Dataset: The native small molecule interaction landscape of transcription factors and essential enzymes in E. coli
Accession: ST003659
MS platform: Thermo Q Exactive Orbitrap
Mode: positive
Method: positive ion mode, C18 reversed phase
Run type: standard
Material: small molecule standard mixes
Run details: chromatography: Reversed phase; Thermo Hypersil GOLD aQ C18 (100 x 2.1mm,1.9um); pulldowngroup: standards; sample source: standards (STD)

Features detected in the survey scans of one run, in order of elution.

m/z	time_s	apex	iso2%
383.812	6	4.7e4	-
426.798	7	2.0e5	-
265.901	7	9.0e4	-
417.840	7	7.0e4	-
371.845	7	4.8e4	-
351.839	7	2.9e4	-
237.946	7	2.1e4	-
408.787	8	1.9e5	-
340.897	8	8.3e4	-
248.879	8	7.8e4	-
259.901	8	6.4e4	-
281.876	8	6.3e4	-
313.847	8	6.1e4	-
213.886	8	5.1e4	-
406.792	8	4.8e4	-
369.850	8	3.9e4	-
216.920	8	2.7e4	-
431.819	8	2.1e4	-
253.881	9	2.4e5	-
422.804	9	2.0e5	28
293.896	9	9.2e4	-
256.906	9	9.2e4	-
279.917	9	9.0e4	-
272.917	9	7.0e4	-
288.867	9	6.0e4	-
404.793	9	5.0e4	-
266.911	9	4.8e4	-
204.980	9	4.8e4	-
260.898	9	4.6e4	-
309.944	9	4.2e4	-
345.874	9	3.7e4	-
365.855	9	3.6e4	-
225.927	9	3.5e4	-
232.975	9	3.4e4	-
329.178	9	3.2e4	-
235.881	9	3.1e4	-
307.913	9	3.1e4	-
365.790	9	3.1e4	-
380.803	9	2.9e4	-
369.209	9	2.9e4	-
306.842	9	2.8e4	-
365.826	9	2.8e4	-
272.880	9	2.6e4	-
366.814	9	2.5e4	-
254.889	10	2.5e5	-
172.990	10	2.3e5	-
244.867	10	2.3e5	-
452.772	10	2.3e5	-
150.969	10	2.1e5	-
164.985	10	2.0e5	-
226.923	10	2.0e5	-
179.880	10	2.0e5	-
254.844	10	1.9e5	-
342.886	10	1.8e5	-
207.876	10	1.7e5	-
308.936	10	1.5e5	-
418.811	10	1.5e5	41
467.747	10	1.4e5	22
481.725	10	1.4e5	-
159.946	10	1.3e5	-
367.822	10	1.2e5	-
274.897	10	1.2e5	-
206.888	10	1.2e5	-
277.881	10	1.1e5	-
245.865	10	1.1e5	-
219.876	10	1.1e5	-
268.904	10	1.1e5	-
379.834	10	1.0e5	-
377.806	10	1.0e5	-
334.808	10	9.6e4	-
235.870	10	9.4e4	-
177.865	10	8.8e4	-
256.960	10	8.7e4	-
266.938	10	8.5e4	-
495.741	10	8.2e4	-
190.964	10	7.7e4	-
350.852	10	7.5e4	-
223.931	10	7.4e4	-
249.886	10	7.4e4	-
494.733	10	7.4e4	-
176.951	10	7.4e4	-
240.909	10	7.2e4	-
250.894	10	7.2e4	-
347.816	10	7.1e4	-
398.806	10	6.9e4	-
284.930	10	6.8e4	-
215.902	10	6.8e4	-
207.886	10	6.5e4	-
294.903	10	6.5e4	-
256.841	10	6.3e4	-
354.769	10	5.6e4	-
348.803	10	5.3e4	-
236.834	10	5.3e4	-
230.995	10	5.2e4	-
230.868	10	5.1e4	-
399.804	10	5.0e4	-
196.883	10	4.9e4	-
290.889	10	4.8e4	-
351.850	10	4.7e4	-
394.809	10	4.7e4	-
317.795	10	4.6e4	-
177.949	10	4.5e4	-
204.889	10	4.5e4	-
291.897	10	4.5e4	-
209.883	10	4.4e4	-
276.893	10	4.4e4	-
234.899	10	4.3e4	-
189.865	10	4.3e4	-
277.891	10	4.3e4	-
408.825	10	4.2e4	-
395.849	10	4.2e4	-
252.893	10	4.1e4	-
189.876	10	4.1e4	-
161.870	10	4.1e4	-
174.962	10	4.1e4	-
341.879	10	4.0e4	-
479.730	10	4.0e4	-
509.721	10	4.0e4	-
233.011	10	3.9e4	-
416.816	10	3.9e4	-
168.938	10	3.8e4	-
202.964	10	3.8e4	-
362.792	10	3.6e4	-
453.731	10	3.5e4	-
320.809	10	3.5e4	-
417.815	10	3.2e4	-
427.800	10	3.1e4	-
219.967	10	3.1e4	-
395.817	10	3.1e4	-
466.788	10	3.0e4	-
449.736	10	3.0e4	-
188.959	10	2.9e4	-
402.829	10	2.8e4	-
440.822	10	2.8e4	-
402.890	10	2.8e4	-
179.946	10	2.6e4	-
451.777	10	2.5e4	-
378.814	10	2.5e4	-
284.875	10	2.4e4	-
175.964	10	2.4e4	-
508.749	10	2.3e4	-
512.748	10	2.3e4	-
323.923	10	2.2e4	-
164.948	11	2.5e5	-
400.801	11	2.4e5	13
172.862	11	2.1e5	-
201.865	11	2.0e5	-
162.878	11	1.8e5	-
248.901	11	1.7e5	-
240.939	11	1.7e5	-
202.873	11	1.6e5	-
206.917	11	1.5e5	-
295.928	11	1.3e5	-
314.855	11	1.2e5	-
316.797	11	1.2e5	-
222.932	11	1.1e5	-
379.805	11	1.1e5	-
195.875	11	1.0e5	-
327.863	11	9.8e4	-
276.910	11	9.7e4	-
268.869	11	9.4e4	-
464.723	11	8.9e4	-
225.886	11	8.7e4	-
361.795	11	8.3e4	-
326.848	11	8.1e4	-
263.902	11	8.1e4	-
205.016	11	7.8e4	-
424.777	11	7.5e4	-
496.713	11	7.4e4	-
335.806	11	7.3e4	-
330.793	11	7.0e4	-
363.827	11	7.0e4	-
322.880	11	6.8e4	-
393.850	11	6.5e4	-
198.854	11	6.5e4	-
519.241	11	5.5e4	-
306.920	11	5.5e4	-
188.877	11	5.4e4	-
222.899	11	5.3e4	-
234.883	11	5.2e4	-
295.902	11	4.9e4	-
222.459	11	4.9e4	-
480.768	11	4.9e4	-
240.891	11	4.8e4	-
323.879	11	4.6e4	-
230.890	11	4.4e4	-
386.821	11	4.1e4	-
364.835	11	4.0e4	-
332.842	11	4.0e4	-
465.752	11	3.9e4	-
302.798	11	3.8e4	-
353.806	11	3.6e4	-
316.856	11	3.6e4	-
216.874	11	3.6e4	-
266.974	11	3.4e4	-
203.000	11	3.4e4	-
465.780	11	3.3e4	-
202.912	11	3.2e4	-
225.897	11	3.2e4	-
308.837	11	3.1e4	-
285.882	11	3.1e4	-
469.775	11	3.1e4	-
194.904	11	3.0e4	-
198.928	11	3.0e4	-
383.188	11	3.0e4	-
248.915	11	2.9e4	-
335.795	11	2.9e4	-
170.866	11	2.9e4	-
304.901	11	2.8e4	-
436.820	11	2.7e4	-
159.956	11	2.7e4	-
331.801	11	2.7e4	-
214.894	11	2.7e4	-
541.705	11	2.6e4	-
552.697	11	2.5e4	-
210.948	11	2.5e4	-
454.773	11	2.5e4	-
241.909	11	2.5e4	-
216.891	11	2.5e4	-
350.881	11	2.4e4	-
156.979	11	2.3e4	-
294.957	11	2.3e4	-
251.021	11	2.3e4	-
202.580	11	2.3e4	-
156.867	11	2.3e4	-
369.822	11	2.2e4	-
497.770	11	2.1e4	-
502.754	11	2.1e4	-
192.972	12	2.6e5	-
162.969	12	1.7e5	-
206.995	12	1.3e5	-
286.879	12	9.6e4	-
203.881	12	9.4e4	-
196.920	12	9.2e4	-
383.866	12	8.1e4	-
249.042	12	6.4e4	-
244.886	12	5.5e4	-
295.921	12	5.3e4	-
290.926	12	4.8e4	-
450.777	12	4.2e4	-
261.881	12	4.2e4	-
371.772	12	4.1e4	-
270.859	12	4.1e4	-
350.819	12	4.0e4	-
491.210	12	3.4e4	-
271.858	12	3.4e4	-
364.798	12	3.4e4	-
195.896	12	3.3e4	-
411.849	12	3.3e4	-
159.969	12	3.3e4	-
215.452	12	3.1e4	-
355.871	12	3.0e4	-
189.005	12	2.8e4	-
348.815	12	2.7e4	-
214.874	12	2.6e4	-
380.829	12	2.4e4	-
342.818	12	2.4e4	-
220.975	12	2.4e4	-
397.881	12	2.2e4	-
200.851	12	2.2e4	-
250.933	12	2.0e4	-
302.905	13	2.1e5	-
286.870	13	2.0e5	-
196.933	13	1.8e5	-
220.884	13	1.1e5	-
209.891	13	6.3e4	-
159.982	13	6.1e4	-
263.866	13	5.3e4	-
425.864	13	4.0e4	-
188.985	13	3.6e4	-
384.819	13	3.5e4	-
251.885	13	3.3e4	-
266.926	13	3.2e4	-
229.449	13	3.2e4	-
222.945	13	2.7e4	-
336.836	13	2.7e4	-
468.817	13	2.5e4	-
199.892	13	2.1e4	-
300.202	13	2.1e4	-
257.905	14	7.6e4	-
189.978	15	1.1e5	-
206.988	15	3.3e4	-
178.957	15	3.3e4	-
246.902	15	3.0e4	-
362.871	15	2.8e4	-
267.144	15	1.8e4	-
368.891	16	1.2e5	-
284.894	16	9.4e4	-
201.024	16	2.0e4	-
271.919	18	1.7e4	-
214.930	19	6.7e4	-
279.232	19	2.3e4	-
388.886	20	5.7e4	-
372.868	20	2.3e4	-
256.264	21	2.3e4	-
171.996	21	2.2e4	-
161.096	21	1.9e4	-
250.956	22	2.4e4	-
285.926	22	1.8e4	-
315.913	23	1.8e4	-
160.017	23	1.8e4	-
229.216	23	1.6e4	-
184.969	24	2.6e4	-
293.175	24	2.1e4	-
387.816	24	1.8e4	-
243.232	24	1.7e4	-
179.107	24	1.7e4	-
391.825	24	1.6e4	-
299.879	25	2.6e4	-
264.913	25	1.9e4	-
282.222	25	1.6e4	-
240.152	25	1.6e4	-
181.903	26	2.2e5	-
180.902	26	1.5e5	-
179.903	26	1.2e5	-
154.908	26	9.1e4	-
169.895	26	8.4e4	-
570.713	26	5.3e4	-
342.893	26	2.7e4	-
236.977	26	2.4e4	-
170.997	26	1.9e4	-
208.955	26	1.7e4	-
441.298	27	1.2e5	-
171.063	27	1.1e5	-
261.131	27	1.0e5	-
215.089	27	7.1e4	-
245.100	27	6.7e4	-
413.267	27	5.0e4	-
305.157	27	4.2e4	-
205.012	27	3.7e4	-
226.952	27	2.5e4	-
194.966	27	2.2e4	-
277.180	27	1.8e4	-
248.967	29	4.2e4	-
234.952	29	3.3e4	-
213.923	29	1.7e4	-
213.959	29	1.6e4	-
201.923	29	1.5e4	-
271.966	32	2.7e5	-
428.907	32	2.7e5	-
265.968	32	2.7e5	79
278.871	32	2.6e5	-
245.934	32	2.3e5	-
355.895	32	2.3e5	-
286.925	32	2.2e5	-
162.951	32	2.2e5	-
404.888	32	2.1e5	-
204.496	32	2.1e5	-
186.943	32	2.0e5	-
403.892	32	2.0e5	-
263.954	32	1.9e5	-
247.931	32	1.9e5	-
263.933	32	1.9e5	-
303.953	32	1.8e5	-
161.944	32	1.8e5	-
185.993	32	1.7e5	-
264.585	32	1.7e5	-
267.974	32	1.7e5	-
332.882	32	1.6e5	-
181.915	32	1.6e5	-
415.899	32	1.5e5	-
188.925	32	1.5e5	-
168.484	32	1.4e5	-
217.955	32	1.4e5	-
400.911	32	1.4e5	-
250.924	32	1.4e5	-
250.928	32	1.3e5	-
230.960	32	1.3e5	-
230.965	32	1.2e5	-
336.974	32	1.2e5	-
337.885	32	1.2e5	-
308.931	32	1.2e5	-
179.936	32	1.2e5	-
183.496	32	1.2e5	-
193.953	32	1.2e5	-
383.911	32	1.1e5	-
225.969	32	1.1e5	-
184.940	32	1.1e5	-
190.985	32	1.1e5	-
344.885	32	1.1e5	-
219.465	32	1.1e5	-
175.959	32	1.0e5	-
291.929	32	1.0e5	-
372.969	32	9.9e4	-
226.970	32	9.9e4	-
406.886	32	9.6e4	-
218.482	32	9.5e4	-
326.877	32	9.4e4	-
247.963	32	9.2e4	-
322.897	32	8.9e4	-
198.939	32	8.5e4	-
230.917	32	8.5e4	-
327.883	32	8.4e4	-
239.967	32	8.2e4	-
412.850	32	7.9e4	-
156.989	32	7.7e4	-
478.814	32	7.7e4	-
291.440	32	7.6e4	-
261.954	32	7.3e4	-
288.926	32	7.2e4	-
